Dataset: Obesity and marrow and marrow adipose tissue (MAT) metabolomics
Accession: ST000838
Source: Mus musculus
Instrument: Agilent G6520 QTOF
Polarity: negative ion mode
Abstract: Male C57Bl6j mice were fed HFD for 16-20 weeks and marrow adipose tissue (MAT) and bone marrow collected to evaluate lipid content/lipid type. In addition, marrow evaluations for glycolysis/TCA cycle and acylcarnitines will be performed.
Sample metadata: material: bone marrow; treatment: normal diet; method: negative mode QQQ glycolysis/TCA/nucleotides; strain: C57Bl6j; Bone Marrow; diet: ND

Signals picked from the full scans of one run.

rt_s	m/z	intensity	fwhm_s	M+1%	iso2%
702	124.015	5.1e3	25	-	-
713	145.099	7.2e3	29	-	-
720	333.061	5.9e3	15	-	-
722	211.972	1.2e4	22	-	-
725	189.990	1.3e4	23	9	34
725	571.134	6.0e3	17	33	-
726	331.017	1.3e4	11	-	-
728	154.013	2.5e4	22	7	-
728	309.033	1.5e4	16	12	-
729	500.051	5.8e3	15	23	-
730	287.051	8.3e4	15	10	2
730	323.049	2.0e4	17	12	-
730	115.004	1.5e4	18	-	-
730	345.029	1.5e4	17	11	-
730	346.991	1.4e4	18	-	-
730	88.041	5.8e3	17	-	-
731	132.031	3.1e5	18	5	1
731	301.067	5.0e4	19	11	-
731	361.004	1.5e4	19	14	-
731	502.010	6.3e3	15	17	-
732	516.025	7.3e3	16	20	-
732	169.987	6.3e3	21	7	-
732	114.020	6.1e3	18	-	-
732	362.972	5.3e3	18	-	-
732	538.007	5.1e3	16	19	-
733	303.026	2.1e4	15	12	10
733	325.008	9.9e3	16	-	-
734	339.023	1.5e4	18	-	-
734	317.041	1.4e4	20	13	11
739	376.981	6.6e3	16	14	-
743	390.136	4.9e3	24	25	-
746	337.064	2.2e4	13	16	-
746	204.005	1.8e4	19	7	36
746	359.047	1.4e4	13	16	-
746	225.987	1.0e4	21	-	-
746	219.979	5.4e3	17	-	-
747	146.047	4.5e5	15	6	1
747	315.083	6.3e4	12	13	-
747	168.028	4.3e4	18	7	2
747	102.057	3.6e4	14	7	-
747	331.057	3.4e4	12	14	9
747	544.057	8.7e3	11	19	-
747	432.979	7.5e3	15	-	-
747	566.038	6.9e3	12	21	-
748	128.036	4.2e4	16	-	-
748	353.039	3.1e4	13	14	-
748	375.021	2.7e4	13	13	-
748	560.030	8.3e3	12	20	25
748	597.986	5.5e3	11	20	27
749	390.995	1.9e4	13	14	-
749	184.003	1.9e4	17	-	-
749	369.013	1.2e4	13	-	-
749	448.953	8.3e3	15	15	47
749	582.012	7.5e3	12	25	25
749	266.005	5.8e3	19	11	-
753	241.962	1.2e4	20	-	-
770	160.062	1.1e4	10	8	-
779	204.914	5.8e3	112	-	-
785	437.077	9.6e3	51	22	-
786	428.029	1.7e4	11	14	-
786	525.065	7.5e3	12	19	12
787	487.102	9.6e3	12	20	5
787	523.079	8.6e3	12	20	-
787	561.035	5.1e3	12	27	45
789	420.070	7.1e3	61	-	-
796	418.070	1.1e4	56	-	-
797	419.066	4.3e4	59	-	-
814	220.888	1.0e4	113	-	-
819	108.903	9.3e3	123	-	-
826	59.015	7.9e3	160	-	-
853	294.823	5.5e3	87	-	-
859	110.900	6.6e3	123	-	-
860	236.863	9.6e3	86	-	-
864	429.061	5.4e3	12	17	-
868	156.991	5.3e3	166	-	-
873	242.081	1.8e4	22	11	-
874	122.986	5.4e3	23	-	-
876	182.060	7.2e3	26	-	-
877	168.044	3.0e4	24	-	-
877	218.037	6.2e3	22	-	-
888	328.060	2.8e4	35	14	7
889	344.034	6.9e4	31	14	14
889	651.120	1.2e4	23	-	-
889	673.101	5.6e3	24	-	-
890	272.090	8.5e3	28	-	-
890	689.076	7.2e3	24	-	-
890	483.011	5.6e3	12	18	14
891	306.079	3.8e5	28	13	6
891	635.146	4.9e3	22	32	22
892	445.056	3.1e4	12	14	4
892	381.990	9.6e3	31	18	23
892	366.016	6.6e3	35	-	-
893	401.993	9.7e3	40	16	-
893	419.961	8.8e3	37	13	21
893	403.985	6.9e3	40	-	-
894	417.967	1.2e4	37	-	-
922	248.974	6.6e4	156	3	-
935	213.945	1.0e4	23	-	-
936	318.989	3.6e4	13	7	10
936	303.014	1.6e4	13	8	-
936	444.034	5.6e3	10	13	-
937	140.012	1.4e5	16	-	-
937	281.032	1.4e4	12	6	-
937	481.990	1.0e4	12	-	-
937	392.921	5.1e3	17	-	-
938	78.960	1.6e4	18	-	-
938	497.964	1.0e4	13	12	17
938	460.008	1.0e4	11	10	12
938	197.971	9.5e3	22	-	-
938	217.988	5.0e3	17	10	-
940	177.968	6.3e3	20	-	-
952	824.383	4.0e4	11	41	14
952	411.688	7.8e3	10	52	-
974	486.226	6.7e3	9	-	-
984	259.131	5.0e3	14	20	-
992	318.078	6.5e4	17	16	8
993	356.034	1.1e4	15	18	16
993	340.060	6.4e3	18	18	-
993	245.115	5.7e3	20	-	-
1000	293.116	6.0e3	19	18	-
1003	275.091	6.2e3	8	-	-
1008	188.057	1.4e4	9	-	-
1015	211.997	5.4e3	9	-	-
1016	174.042	2.3e5	11	8	1
1016	130.052	3.1e4	11	7	-
1016	161.046	7.0e3	13	7	-
1016	114.020	5.0e3	11	-	-
1021	187.099	7.5e3	9	14	-
1024	147.031	3.6e4	7	6	-
1024	135.031	9.9e3	9	-	-
1024	129.021	8.7e3	7	-	-
1030	717.967	6.0e3	14	24	67
1032	613.144	1.9e4	10	29	7
1032	302.535	1.0e4	13	23	-
1032	666.016	7.1e3	14	20	14
1032	636.048	5.3e3	11	46	-
1032	681.990	5.1e3	14	28	-
1032	563.072	4.9e3	13	22	-
1033	606.078	2.7e5	13	20	5
1033	644.034	5.6e4	13	21	12
1033	628.060	3.5e4	14	22	7
1033	701.992	7.4e3	15	27	70
1035	117.020	8.7e3	16	7	-
1038	71.014	9.5e3	15	4	-
1039	137.028	1.1e4	15	-	-
1040	133.015	2.2e5	15	4	1
1040	115.004	5.2e4	15	5	-
1040	275.024	2.7e4	11	10	3
1040	629.138	1.9e4	5	23	8
1040	274.027	7.5e3	10	-	-
1045	587.033	2.0e4	8	18	-
1045	300.051	1.2e4	8	10	-
1045	535.041	8.2e3	8	21	-
1046	565.052	1.3e5	8	19	5
1046	603.007	2.8e4	8	19	13
1047	530.073	8.6e3	9	17	5
1048	425.083	1.1e4	10	22	13
1048	558.068	4.8e3	11	24	-
1049	560.083	6.8e3	8	19	-
1051	784.154	1.4e4	9	32	9
1052	588.077	1.3e4	8	21	6
1053	357.092	1.6e4	12	16	8
1055	656.047	5.8e3	8	21	14
1056	618.090	2.2e4	9	22	6
1059	290.036	8.7e3	8	16	11
1065	232.926	5.3e3	21	18	-
1066	321.051	1.4e4	11	13	3
1066	265.083	5.2e3	6	15	-
1067	275.091	7.8e3	9	-	-
1068	171.007	5.1e4	10	4	-
1069	326.966	7.1e3	4	19	-
1070	382.103	1.7e4	10	18	4
1070	343.022	5.4e3	7	-	-
1071	300.051	9.5e3	10	12	-
1073	265.045	6.7e3	9	-	-
1074	243.028	6.7e3	17	-	-
1074	96.965	6.7e3	14	-	-
1075	229.011	2.3e4	10	-	-
1075	134.917	7.0e3	16	-	-
1075	289.034	6.2e3	9	-	-
1075	326.980	5.6e3	7	-	-
1076	252.916	8.3e3	9	-	-
1076	232.888	6.9e3	9	-	-
1076	118.943	5.0e3	15	-	-
1077	216.911	1.2e4	10	-	-
1078	174.939	6.4e3	10	-	-
1079	356.992	1.2e4	11	-	-
1081	259.024	3.9e4	10	8	-
1081	420.998	3.6e4	6	12	8
1081	110.986	8.7e3	6	-	-
1082	458.955	6.5e3	6	16	20
1082	493.030	6.1e3	9	16	-
1082	442.983	5.8e3	6	-	-
1083	583.062	1.1e4	7	18	-
1084	401.008	1.1e4	9	-	-
1084	122.025	5.1e3	6	-	-
1085	323.031	3.4e5	9	10	2
1085	647.069	4.2e4	8	22	6
1085	360.987	1.1e4	9	14	11
1085	685.025	9.1e3	7	29	15
1085	669.053	7.8e3	5	-	-
1085	398.960	5.2e3	9	-	-
1086	396.964	1.1e4	9	-	-
1086	380.990	1.1e4	10	-	-
1086	345.013	9.2e3	9	-	-
1086	382.989	6.4e3	9	-	-
1087	306.072	8.7e3	8	-	-
1088	646.085	1.1e4	8	-	-
1088	670.095	9.4e3	5	31	7
1092	322.046	1.2e5	10	-	-
1092	128.036	1.0e4	222	-	-
1092	380.005	7.0e3	10	-	-
1092	395.979	6.9e3	9	-	-
1092	645.099	5.5e3	7	-	-
1095	669.110	7.5e3	10	-	-
1098	404.017	1.4e4	14	16	59
1099	419.991	1.4e4	14	-	-
1099	368.040	8.8e3	13	16	-
1099	421.987	6.4e3	14	-	-
1100	346.058	4.2e5	12	13	2
1100	323.031	1.9e4	10	-	-
1100	731.078	1.4e4	11	28	14
1100	384.013	1.3e4	13	13	10
1100	715.104	1.1e4	10	27	12
1101	693.121	7.1e4	9	27	7
1101	361.076	1.7e4	11	-	-
1101	708.138	6.7e3	10	-	-
1102	424.035	1.3e4	12	18	-
1102	502.011	5.3e3	10	28	-
1103	958.212	1.4e4	8	41	19
1104	996.168	7.8e3	9	42	26
1104	980.192	6.9e3	9	37	21
1105	611.148	4.2e5	10	25	13
1105	305.070	4.5e4	10	29	-
1105	649.103	4.1e4	11	28	21
1105	633.129	3.5e4	11	28	15
1106	306.075	1.6e4	16	12	4
1106	588.077	1.0e4	8	22	8
1106	687.059	6.0e3	13	29	34
1107	671.086	1.1e4	13	28	25
1108	655.112	5.8e3	10	26	14
1111	810.741	8.9e3	11	120	-
1116	322.046	1.1e5	8	11	2
1117	380.005	8.0e3	8	-	-
1117	395.979	6.9e3	9	14	55
1117	645.098	6.1e3	6	26	7
1117	211.001	5.2e3	8	-	-
1121	172.959	6.4e3	28	-	-
1127	864.868	1.8e4	11	90	-
1127	856.882	1.7e4	11	91	-
1127	875.870	6.4e3	7	92	-
1128	845.891	1.2e5	12	89	-
1128	563.591	1.3e4	12	91	-
1131	362.052	2.5e4	9	13	3
1141	991.700	1.2e4	13	-	-
1141	991.500	1.1e4	14	17	-
1141	991.900	8.3e3	14	-	-
1141	991.300	7.9e3	14	47	-
1141	826.082	6.9e3	14	82	-
1141	825.915	5.7e3	13	140	-
1142	992.101	5.4e3	15	-	-
1151	352.862	6.5e3	40	-	-
1154	232.904	1.9e4	39	-	-
1157	234.913	7.1e3	45	-	-
1159	236.904	1.3e4	33	-	-
1159	450.840	7.0e3	37	-	-
1160	330.881	1.4e4	31	-	-
1161	198.919	1.1e4	38	-	-
1163	174.947	1.6e4	43	-	-
1163	336.887	5.0e3	38	-	-
1166	314.902	1.6e4	31	-	-
1166	452.808	5.1e3	31	-	-
1167	334.880	1.4e4	28	8	-
1167	96.970	7.6e3	39	-	-
1167	436.829	4.9e3	28	-	-
1168	194.947	1.9e4	30	-	-
1169	216.929	2.4e4	37	-	-
1169	254.914	1.2e4	33	-	-
1169	414.847	9.6e3	23	7	11
1170	176.937	3.0e4	30	-	-
1175	497.985	8.3e3	7	17	13
1175	579.987	5.0e3	7	-	-
1176	362.052	2.6e5	7	13	3
1176	379.051	2.1e4	7	31	-
1176	482.011	1.5e4	6	-	-
1176	558.066	1.2e4	56	23	-
1176	747.093	5.6e3	6	-	-
1177	725.111	2.6e4	6	27	7
1177	440.030	4.9e3	8	-	-
1178	748.061	8.4e3	7	33	15
1179	710.101	6.2e4	6	26	7
1179	445.018	5.5e4	13	13	4
1179	732.083	9.4e3	6	-	-
1180	467.000	1.0e4	16	14	-
1180	1058.148	8.6e3	7	37	14
1181	504.983	7.4e3	11	21	12
1183	271.058	1.3e4	9	12	-
1183	1081.096	1.1e4	8	42	21
1183	637.117	8.5e3	7	27	11
1184	347.042	7.1e5	11	13	2
1184	695.090	2.8e5	8	23	6
1184	1043.137	3.9e4	8	37	13
1184	733.047	2.2e4	10	28	13
1184	289.069	1.8e4	9	13	-
1184	425.019	1.6e4	12	18	-
1184	1065.120	1.2e4	8	43	-
1184	407.003	8.3e3	13	-	-
1185	717.072	2.6e4	11	25	-
1185	384.997	1.9e4	13	14	10
1186	369.023	1.8e4	13	14	4
1186	755.037	5.1e3	11	27	18
1187	405.000	7.9e3	14	15	-
1187	1067.292	4.9e3	12	99	-
1189	1067.544	5.5e3	14	21	-
1189	771.287	5.5e3	9	44	16
1191	306.078	5.5e3	25	15	-
1199	232.925	9.1e3	16	17	19
1200	172.958	6.0e3	18	-	-
1200	286.913	5.1e3	16	-	-
1201	579.029	1.3e4	8	21	7
1229	191.020	3.9e4	8	7	2
1255	628.073	1.2e4	5	26	-
1256	651.100	4.1e4	7	38	10
1256	325.045	6.9e3	6	-	-
1256	673.082	6.4e3	7	37	-
1256	689.056	5.2e3	6	41	19
1257	248.974	1.4e4	16	-	-
1257	128.036	5.2e3	16	-	-
1257	255.234	5.0e3	16	21	-
1258	363.036	5.5e3	8	21	-
1261	208.935	5.2e3	16	-	-
1263	232.925	1.1e4	16	-	-
1263	286.913	6.9e3	15	-	-
1266	172.958	7.2e3	16	-	-
1292	426.023	3.0e4	6	12	-
1292	248.974	1.2e4	6	-	-
1292	232.925	1.1e4	6	-	-
1292	172.959	7.2e3	6	-	-
1292	286.913	6.3e3	6	18	47
1292	208.935	5.5e3	6	-	-
1293	255.234	5.3e3	5	17	-
1313	128.035	5.4e3	12	-	-
1314	286.913	7.7e3	12	-	-
1316	232.925	1.2e4	12	-	-
1316	248.974	1.0e4	13	-	-
1319	172.958	7.7e3	12	-	-
1319	208.935	5.8e3	12	-	-
1320	462.068	7.1e3	8	20	-
1375	208.935	5.0e3	5	-	-
1376	232.925	1.2e4	5	-	-
1376	172.958	7.4e3	5	-	-
1376	286.913	7.1e3	5	-	-
1576	232.925	1.5e4	65	-	-
1576	286.913	8.7e3	61	-	-
1582	172.958	9.9e3	66	-	-
1634	248.974	1.7e4	27	-	-
